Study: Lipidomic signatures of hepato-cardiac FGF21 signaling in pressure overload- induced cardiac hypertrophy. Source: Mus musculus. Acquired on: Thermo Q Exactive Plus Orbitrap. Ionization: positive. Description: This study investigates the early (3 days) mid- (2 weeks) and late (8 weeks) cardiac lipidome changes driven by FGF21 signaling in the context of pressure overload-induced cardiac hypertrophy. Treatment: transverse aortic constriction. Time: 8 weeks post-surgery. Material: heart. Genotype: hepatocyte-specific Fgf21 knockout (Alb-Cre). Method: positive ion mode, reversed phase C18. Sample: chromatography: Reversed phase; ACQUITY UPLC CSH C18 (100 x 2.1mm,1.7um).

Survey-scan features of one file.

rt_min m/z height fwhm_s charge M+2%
8.77 906.638 1.1e6 8 - -
8.77 862.612 9.9e5 8 - -
8.77 881.634 9.6e5 8 - -
8.77 846.581 9.4e5 8 - -
8.77 819.590 7.5e5 8 - -
8.77 213.168 5.4e5 108 - -
8.77 200.184 4.6e5 17 - -
8.81 873.628 1.1e6 8 - -
8.81 887.644 1.1e6 8 - -
8.81 752.561 1.0e6 11 - -
8.81 638.609 7.9e5 65 - -
8.81 920.654 7.6e5 8 - -
8.81 702.623 4.4e5 23 - -
8.84 800.725 5.7e5 9 - -
8.84 256.191 4.9e5 40 - -
8.87 341.305 1.1e6 9 - -
8.90 782.569 6.1e5 13 - -
8.93 162.111 5.9e5 32 - -
8.96 790.537 1.2e6 21 1 -
8.96 236.187 8.5e5 82 - -
8.96 340.394 5.4e5 29 - -
8.96 209.176 4.8e5 15 - -
8.99 909.671 1.1e6 8 - -
8.99 162.112 6.6e5 53 - -
8.99 187.123 4.5e5 9 - -
8.99 1098.977 4.2e5 11 - -
9.02 194.137 5.3e5 46 - -
9.02 317.234 4.7e5 13 - -
9.06 161.116 5.4e5 89 - -
9.06 238.144 5.4e5 100 - -
9.06 200.184 5.1e5 15 - -
9.06 253.239 5.0e5 59 - -
9.09 796.623 6.5e5 13 - -
9.09 291.254 6.0e5 49 - -
9.09 207.169 5.4e5 89 - -
9.09 291.207 4.7e5 21 - -
9.09 321.276 4.3e5 25 - -
9.12 173.129 5.4e5 26 - -
9.12 207.113 5.4e5 23 - -
9.12 265.210 5.2e5 10 - -
9.12 281.222 4.8e5 59 - -
9.15 304.238 5.6e5 19 - -
9.15 170.165 5.3e5 21 - -
9.15 319.261 5.2e5 9 - -
9.15 294.181 5.1e5 32 - -
9.15 209.184 5.0e5 25 - -
9.18 238.203 9.6e5 176 - -
9.18 266.139 5.8e5 52 - -
9.18 173.108 4.6e5 15 - -
9.18 262.155 4.6e5 23 - -
9.18 261.242 4.6e5 17 - -
9.21 766.537 1.1e6 7 - -
9.21 154.142 5.1e5 23 - -
9.21 261.215 4.8e5 23 - -
9.24 228.179 6.1e5 147 - -
9.28 183.121 5.5e5 28 - -
9.28 241.166 4.3e5 17 - -
9.31 369.428 5.2e5 63 - -
9.34 392.293 1.2e6 11 - -
9.34 508.283 1.1e6 9 - -
9.34 526.294 8.4e5 8 - -
9.34 800.724 5.0e5 11 - -
9.37 816.720 1.1e6 26 - -
9.37 983.876 6.7e5 45 - -
9.37 1098.976 5.8e5 11 - -
9.43 207.113 5.1e5 17 - -
9.43 396.332 4.9e5 120 - -
9.46 921.671 8.3e5 13 - -
9.46 321.254 5.6e5 70 - -
9.46 262.199 5.1e5 30 - -
9.50 222.168 7.9e5 32 - -
9.50 243.186 5.3e5 47 - -
9.59 255.181 6.6e5 255 - -
9.59 190.159 6.4e5 108 - -
9.59 319.249 5.2e5 41 - -
9.59 171.113 4.8e5 10 - -
9.59 223.155 4.0e5 13 - -
9.62 283.238 4.9e5 19 - -
9.66 658.542 1.2e6 8 - -
9.66 285.181 5.0e5 36 - -
9.72 290.186 5.6e5 26 - -
9.72 208.153 5.6e5 128 - -
9.72 279.182 4.8e5 45 - -
9.72 245.176 4.2e5 13 - -
9.75 782.571 1.2e6 15 1 -
9.75 162.112 6.9e5 75 - -
9.75 218.154 5.3e5 32 - -
9.75 293.186 4.7e5 55 - -
9.78 321.276 5.4e5 60 - -
9.78 241.166 4.8e5 11 - -
9.78 317.234 4.7e5 47 - -
9.84 557.399 5.0e5 19 - -
9.84 230.186 4.8e5 19 - -
9.84 202.119 4.0e5 13 - -
9.91 816.553 1.2e6 11 - -
9.91 796.623 1.1e6 15 - -
9.91 236.187 8.6e5 54 - -
9.91 170.165 5.8e5 69 - -
9.94 171.113 4.9e5 43 - -
9.97 822.638 5.6e5 7 - -
9.97 268.238 4.9e5 41 - -
10.00 281.222 5.2e5 38 - -
10.00 183.157 4.5e5 28 - -
10.06 152.126 5.2e5 21 - -
10.06 262.155 5.1e5 55 - -
10.06 304.202 4.4e5 24 - -
10.12 307.213 5.1e5 47 - -
10.12 262.199 4.4e5 21 - -
10.16 253.210 5.4e5 94 - -
10.16 262.203 4.3e5 23 - -
10.19 800.558 6.2e5 9 - -
10.19 275.187 5.0e5 51 - -
10.22 893.675 4.7e5 9 - -
10.22 163.087 4.2e5 19 - -
10.25 261.242 4.6e5 24 - -
10.28 253.222 6.0e5 266 - -
10.28 790.575 6.0e5 7 - -
10.31 162.113 6.1e5 58 - -
10.31 269.176 5.9e5 117 - -
10.31 218.154 5.4e5 95 - -
10.31 307.249 5.1e5 30 - -
10.31 187.123 5.0e5 26 - -
10.31 238.107 4.9e5 43 - -
10.31 256.191 4.6e5 13 - -
10.31 617.467 4.6e5 34 - -
10.41 212.148 4.9e5 23 - -
10.41 223.155 4.6e5 28 - -
10.41 236.212 4.5e5 60 - -
10.41 285.181 4.3e5 11 - -
10.41 275.175 4.3e5 26 - -
10.44 820.586 1.2e6 11 - -
10.44 784.584 6.3e5 8 - -
10.44 340.394 4.9e5 88 - -
10.44 224.187 4.5e5 38 - -
10.47 661.494 4.5e5 56 - -
10.47 557.399 4.4e5 19 - -
10.47 152.126 4.3e5 21 - -
10.50 245.194 4.9e5 81 - -
10.50 307.201 4.9e5 23 - -
10.50 275.187 4.7e5 13 - -
10.50 293.186 4.0e5 21 - -
10.56 750.542 7.1e5 7 - -
10.56 159.113 4.8e5 15 - -
10.56 180.158 4.0e5 23 - -
10.59 843.660 1.0e6 13 1 -
10.62 826.573 5.0e5 11 - -
10.66 185.201 5.5e5 242 - -
10.78 279.182 4.5e5 21 - -
10.78 163.087 4.1e5 10 - -
10.82 178.086 5.0e5 28 - -
10.82 187.123 4.7e5 30 - -
10.82 151.112 4.0e5 19 - -
10.82 705.520 4.0e5 13 - -
10.82 157.097 4.0e5 11 - -
10.87 265.166 4.5e5 15 - -
10.87 252.179 4.2e5 21 - -
10.91 239.158 4.9e5 65 - -
10.91 880.621 4.5e5 26 - -
10.91 331.249 4.1e5 17 - -
11.03 171.113 5.2e5 138 - -
11.03 617.467 3.8e5 13 - -
11.06 610.541 8.0e5 8 - -
11.12 254.150 4.3e5 26 - -
11.15 183.157 5.3e5 91 - -
11.15 304.202 4.7e5 58 - -
11.15 268.238 4.7e5 136 - -
11.15 307.213 4.5e5 19 - -
11.18 197.201 6.8e5 212 - -
11.18 291.254 6.8e5 221 - -
11.18 265.166 4.5e5 15 - -
11.22 162.112 6.8e5 84 - -
11.22 162.103 4.3e5 19 - -
11.34 636.557 1.1e6 9 - -
11.34 754.575 6.1e5 7 - -
11.34 236.212 5.3e5 17 - -
11.34 307.202 5.0e5 37 - -
11.34 180.158 4.1e5 30 - -
11.38 761.654 8.6e5 15 - -
11.40 840.649 6.5e5 13 - -
11.40 230.186 4.8e5 39 - -
11.40 242.150 4.4e5 19 - -
11.43 861.671 9.7e5 11 - -
11.43 768.553 7.6e5 11 - -
11.43 224.187 4.6e5 69 - -
11.43 320.281 4.5e5 26 - -
11.47 259.165 4.3e5 8 - -
11.47 279.181 4.1e5 34 - -
11.50 187.123 5.3e5 118 - -
11.50 275.187 4.9e5 75 - -
11.50 245.194 4.7e5 30 - -
11.50 308.197 4.2e5 17 - -
11.53 159.113 4.7e5 61 - -
11.56 265.210 5.6e5 95 - -
11.56 197.184 4.9e5 23 - -
11.56 307.213 4.7e5 21 - -
11.56 252.179 4.1e5 22 - -
11.56 209.201 4.1e5 13 - -
11.56 319.260 4.1e5 21 - -
11.59 228.150 4.4e5 39 - -
11.59 228.134 4.2e5 32 - -
11.62 242.206 7.2e5 286 - -
11.66 163.087 5.1e5 34 - -
11.66 211.156 4.3e5 13 - -
11.68 880.621 4.2e5 22 - -
11.68 280.238 4.1e5 19 - -
11.68 241.166 3.9e5 17 - -
11.72 796.586 9.8e5 13 - -
11.72 212.148 5.2e5 82 - -
11.72 245.176 4.1e5 22 - -
11.72 188.165 4.0e5 20 - -
11.75 795.636 7.8e5 15 - -
11.75 184.074 6.2e5 18 - -
11.75 236.195 4.0e5 22 - -
11.78 254.150 3.9e5 19 - -
11.81 831.696 6.5e5 9 - -
11.81 162.103 4.2e5 17 - -
11.84 772.586 9.1e5 17 - -
11.84 617.467 4.3e5 28 - -
11.90 211.192 1.0e6 517 - -
11.90 201.139 6.8e5 232 - -
11.90 244.202 6.5e5 343 - -
11.90 256.166 3.8e5 13 - -
11.94 193.097 4.9e5 11 - -
11.94 543.383 4.1e5 47 - -
11.96 269.176 4.9e5 92 - -
11.96 163.108 3.9e5 13 - -
11.99 272.212 4.3e5 54 - -
11.99 295.249 3.9e5 15 - -
12.03 313.212 4.0e5 21 - -
12.09 245.194 4.8e5 48 - -
12.09 239.158 4.7e5 41 - -
12.15 178.108 5.0e5 80 - -
12.15 193.161 4.4e5 30 - -
12.18 252.179 4.8e5 19 - -
12.18 259.165 4.5e5 30 - -
12.22 241.166 4.7e5 15 - -
12.22 231.161 4.3e5 35 - -
12.24 880.621 4.7e5 34 - -
12.27 919.691 5.9e5 9 - -
12.27 321.254 4.9e5 30 - -
12.27 573.441 4.0e5 15 - -
12.31 202.119 5.0e5 119 - -
12.31 223.155 4.9e5 86 - -
12.31 233.129 4.3e5 15 - -
12.31 162.103 4.2e5 19 - -
12.34 307.249 5.1e5 136 - -
12.34 254.150 4.7e5 37 - -
12.34 202.180 4.3e5 17 - -
12.34 705.520 3.9e5 34 - -
12.37 280.238 4.1e5 22 - -
12.37 262.203 4.1e5 13 - -
12.40 221.201 4.9e5 26 - -
12.40 178.108 4.9e5 39 - -
12.43 295.260 4.4e5 15 - -
12.46 252.182 5.4e5 217 - -
12.46 275.187 4.8e5 37 - -
12.50 748.622 7.8e5 26 - -
12.50 187.108 5.3e5 41 - -
12.50 321.276 5.3e5 127 - -
12.50 181.145 4.8e5 69 - -
12.52 661.493 4.3e5 24 - -
12.55 198.197 4.8e5 26 - -
12.62 236.187 8.7e5 138 - -
12.62 319.249 5.2e5 160 - -
12.62 180.158 4.3e5 45 - -
12.62 256.166 4.2e5 13 - -
12.65 223.155 5.6e5 34 - -
12.65 261.242 5.4e5 146 - -
12.65 159.113 5.0e5 32 - -
12.68 241.166 5.1e5 13 - -
12.68 236.212 4.8e5 76 - -
12.68 245.176 4.2e5 22 - -
12.68 310.224 3.9e5 11 - -
12.74 704.560 5.6e5 9 - -
12.74 686.573 5.5e5 7 - -
12.74 252.179 4.5e5 24 - -
12.77 308.197 4.1e5 22 - -
12.80 230.186 4.5e5 37 - -
12.83 272.176 3.8e5 22 - -
12.86 265.210 5.2e5 32 - -
13.05 543.384 7.3e5 41 - -
13.08 529.415 7.2e5 11 - -
13.08 482.405 5.6e5 11 - -
13.08 793.573 5.4e5 15 - -
13.08 239.158 5.4e5 17 - -
13.11 396.332 7.8e5 136 - -
13.11 186.128 6.4e5 72 - -
13.11 293.197 5.3e5 234 - -
13.11 202.180 5.1e5 19 - -
13.11 178.086 5.1e5 34 - -
13.11 279.181 5.1e5 65 - -
13.14 256.191 5.8e5 132 - -
13.14 924.648 5.4e5 21 - -
13.14 188.165 5.3e5 39 - -
13.21 162.091 5.8e5 222 - -
13.21 233.129 5.6e5 19 - -
13.24 834.601 6.2e5 20 - -
13.24 388.394 6.1e5 9 - -
13.24 245.194 6.0e5 35 - -
13.24 208.153 5.6e5 131 - -
13.27 340.394 1.2e6 31 - -
13.27 183.121 6.5e5 241 - -
13.27 152.126 5.3e5 11 - -
13.30 262.155 5.3e5 142 - -
13.33 162.112 9.8e5 52 - -
13.33 321.254 5.9e5 43 - -
13.33 283.238 5.8e5 20 - -
13.42 1098.977 5.9e5 24 - -
13.45 842.664 1.2e6 17 - -
13.45 338.342 6.8e5 20 - -
13.58 685.625 1.0e6 35 - -
13.58 269.176 6.3e5 29 - -
13.58 242.150 6.1e5 13 - -
13.58 202.180 5.5e5 22 - -
13.61 162.112 1.0e6 20 - -
13.61 157.097 5.9e5 16 - -
13.61 193.161 5.4e5 20 - -
13.61 268.238 5.4e5 27 - -
13.64 983.876 1.0e6 33 - -
13.64 663.454 9.0e5 55 - -
13.64 642.630 8.0e5 35 - -
13.64 816.720 6.3e5 9 - -
13.64 284.197 5.4e5 9 - -
13.67 749.546 7.5e5 74 - -
13.70 293.245 6.3e5 37 - -
13.73 183.157 5.5e5 31 - -
13.73 236.195 5.0e5 15 - -
13.76 224.187 5.7e5 15 - -
13.82 638.609 1.0e6 50 - -
13.82 236.187 1.0e6 77 - -
13.82 666.641 8.0e5 59 - -
13.82 335.244 5.9e5 95 - -
13.82 233.129 5.4e5 18 - -
13.85 236.212 6.5e5 46 - -
13.85 255.182 6.1e5 15 - -
13.85 171.113 6.1e5 38 - -
13.85 308.197 6.0e5 18 - -
13.88 187.123 6.0e5 62 - -
13.91 162.113 1.2e6 15 - -
13.91 722.528 8.4e5 46 - -
13.91 307.249 6.6e5 37 - -
13.91 238.199 6.0e5 16 - -
13.94 173.108 7.1e5 296 - -
13.97 178.086 6.4e5 33 - -
14.00 280.221 5.4e5 11 - -
14.03 162.112 1.2e6 29 - -
14.03 173.129 7.6e5 350 - -
14.06 304.202 6.8e5 133 - -
14.06 252.179 6.3e5 9 - -
14.06 293.245 5.8e5 31 - -
14.06 272.176 5.7e5 18 - -
14.06 265.166 5.5e5 18 - -
14.09 256.166 6.3e5 29 - -
14.09 159.113 5.4e5 18 - -
14.09 270.181 5.2e5 15 - -
14.15 220.133 8.1e5 401 - -
14.15 197.201 6.6e5 51 - -
14.15 262.155 6.3e5 56 - -
14.15 155.155 5.7e5 38 - -
14.21 346.297 5.8e5 16 - -
14.21 160.097 5.6e5 25 - -
14.24 209.176 7.0e5 307 - -
14.24 268.238 7.0e5 38 - -
14.24 284.197 5.0e5 16 - -
14.27 213.124 7.1e5 293 - -
14.27 276.226 5.2e5 14 - -
14.33 157.170 7.4e5 389 - -
14.36 304.202 6.5e5 20 - -
14.40 224.187 7.0e5 51 - -
14.43 152.144 6.4e5 307 - -
14.45 223.155 7.2e5 45 - -
14.45 170.137 7.0e5 186 - -
14.45 171.113 6.4e5 25 - -
14.45 193.161 6.0e5 25 - -
14.48 573.441 6.8e5 95 - -
14.48 313.212 6.6e5 29 - -
14.48 265.166 5.7e5 9 - -
14.48 202.180 5.4e5 22 - -
14.57 243.186 9.7e5 277 - -
14.57 228.134 8.2e5 93 - -
14.57 162.092 8.0e5 96 - -
14.60 209.184 1.1e6 298 - -
14.60 275.187 9.9e5 167 - -
14.60 396.332 9.5e5 9 - -
14.60 178.086 9.2e5 27 - -
14.60 152.127 9.1e5 82 - -
14.63 310.224 7.0e5 87 - -
14.63 262.203 6.9e5 54 - -
14.63 183.121 6.7e5 63 - -
14.63 256.166 6.7e5 36 - -
14.69 161.116 8.9e5 152 - -
14.69 279.182 6.6e5 43 - -
14.69 238.199 5.8e5 38 - -
14.72 202.180 6.4e5 22 - -
14.75 275.175 6.7e5 114 - -
14.84 236.140 6.6e5 18 - -
14.84 160.097 6.2e5 13 - -
14.91 800.725 8.5e5 7 - -
14.91 308.197 7.3e5 14 - -
14.91 163.087 6.6e5 23 - -
